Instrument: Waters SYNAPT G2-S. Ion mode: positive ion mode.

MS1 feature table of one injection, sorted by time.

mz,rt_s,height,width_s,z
452.795,718,4.1e2,13,-
982.367,718,4.0e2,15,-
753.294,720,4.6e2,21,-
348.341,720,4.6e2,32,-
306.320,720,4.1e2,37,-
371.242,723,6.7e2,11,-
846.761,723,3.5e2,26,-
187.146,725,3.9e2,15,-
980.350,727,1.0e3,15,-
1056.377,727,6.6e2,24,-
584.392,727,3.6e2,65,-
365.175,727,3.3e2,39,-
268.272,729,3.9e2,48,-
721.561,731,4.2e2,19,-
195.123,731,4.0e2,15,-
430.408,731,3.7e2,13,-
118.084,732,2.1e3,362,1
272.268,732,8.0e2,55,-
83.081,732,3.6e2,24,-
382.273,732,3.3e2,23,-
984.355,736,5.1e2,47,-
194.120,738,8.0e2,72,-
166.109,738,6.7e2,19,-
686.249,740,1.4e3,35,-
362.322,740,5.1e2,58,-
487.535,740,4.8e2,48,-
430.412,740,3.5e2,22,-
612.222,744,6.1e2,37,-
215.260,746,4.1e2,39,-
1130.408,749,5.9e2,60,-
409.299,749,5.2e2,35,-
132.100,749,4.7e2,39,-
338.354,749,3.7e2,47,-
280.109,751,4.5e2,22,-
1057.388,753,8.1e2,18,-
762.273,753,5.7e2,28,-
804.714,755,4.2e2,18,-
476.334,755,3.4e2,50,-
166.107,757,8.4e2,33,-
283.183,757,5.0e2,41,-
687.256,760,4.4e2,39,-
364.337,760,3.4e2,26,-
590.461,762,3.4e2,6,-
164.128,764,1.5e3,217,-
761.285,764,7.6e2,32,-
430.266,766,4.9e2,82,-
409.305,766,4.8e2,28,-
89.056,766,3.8e2,56,-
306.318,766,3.8e2,45,-
430.411,768,3.6e2,54,-
239.154,770,5.3e2,50,-
268.272,770,3.8e2,30,-
83.081,770,3.7e2,37,-
803.714,770,3.5e2,66,-
283.186,773,4.6e2,23,-
202.184,773,3.7e2,26,-
240.238,775,1.0e3,105,-
981.366,775,5.6e2,17,-
104.104,775,3.6e2,37,-
288.262,777,6.6e2,13,-
834.312,779,6.0e2,15,-
197.130,779,4.0e2,17,-
520.369,783,3.6e2,22,-
348.342,786,6.8e2,37,-
121.037,788,1.1e3,125,-
818.734,790,5.6e2,20,-
909.340,790,3.6e2,22,-
1056.376,792,6.3e2,31,-
831.748,792,3.8e2,50,-
371.244,794,4.7e2,88,-
111.088,797,6.1e2,15,-
138.054,797,5.4e2,22,-
1058.382,797,4.6e2,13,-
162.113,797,4.3e2,58,-
687.247,799,5.4e2,26,-
241.278,799,4.2e2,28,-
150.112,801,1.1e3,99,-
1055.395,801,4.6e2,30,-
284.247,801,4.4e2,50,-
634.494,801,4.1e2,13,-
560.363,801,3.4e2,60,-
348.338,803,4.6e2,17,-
283.183,803,4.3e2,30,-
982.366,805,4.3e2,16,-
178.124,807,4.3e2,45,-
365.173,807,3.4e2,66,-
1131.405,810,4.1e2,35,1
409.204,812,4.0e2,71,-
283.187,812,3.9e2,20,-
338.356,812,3.9e2,32,-
284.304,814,5.5e2,35,-
318.291,814,4.2e2,39,-
343.310,814,3.8e2,170,-
321.144,816,5.2e2,75,-
415.274,816,3.5e2,64,-
909.330,818,1.1e3,24,-
710.254,818,5.8e2,49,1
835.294,820,7.4e2,17,-
358.383,820,3.3e2,22,-
196.880,824,1.0e3,117,-
